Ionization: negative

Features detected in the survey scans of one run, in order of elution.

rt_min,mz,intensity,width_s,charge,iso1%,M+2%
14.21,168.836,2.3e1,5,-,-,-
14.21,101.936,1.5e1,2,-,-,-
14.21,713.163,1.0e1,8,-,-,-
14.21,137.013,1.6e1,4,-,-,-
14.22,485.288,2.7e1,6,-,-,-
14.22,200.859,1.9e1,3,-,-,-
14.22,983.560,9.8e0,4,-,-,-
14.23,174.865,1.9e1,5,-,-,-
14.23,197.803,8.1e0,4,-,-,-
14.23,270.861,6.7e0,4,-,-,-
14.24,114.934,2.2e1,5,-,-,-
14.24,794.453,1.3e1,6,-,-,-
14.24,161.870,5.1e0,3,-,-,-
14.25,125.930,2.1e1,3,-,-,-
14.25,101.931,2.0e1,6,-,-,-
14.26,200.854,1.9e1,5,-,-,-
14.26,967.557,1.7e1,4,-,-,-
14.27,447.247,1.7e1,5,-,-,-
14.28,199.854,2.7e1,10,-,-,-
14.29,695.426,1.1e1,5,-,-,-
14.30,777.487,4.1e1,4,-,-,-
14.30,125.925,1.9e1,6,-,-,-
14.30,326.188,9.1e0,6,-,-,-
14.30,406.276,6.1e0,4,-,-,-
14.31,778.477,2.6e1,7,-,-,-
14.31,170.838,2.4e1,4,-,-,-
14.31,293.183,1.6e1,6,-,-,-
14.31,421.226,1.6e1,3,-,-,-
14.31,174.825,1.3e1,5,-,-,-
14.31,813.465,9.1e0,4,-,-,-
14.31,123.909,5.1e0,3,-,-,-
14.32,113.924,1.3e1,15,-,-,-
14.32,125.895,8.1e0,3,-,-,-
14.32,368.980,4.1e0,6,-,-,-
14.32,485.270,3.6e1,2,-,-,-
14.33,824.498,2.2e1,5,-,-,-
14.34,777.475,4.5e1,11,-,-,-
14.35,197.805,7.7e0,3,-,-,-
14.35,934.315,4.1e0,4,-,-,-
14.36,170.835,3.0e1,4,-,-,-
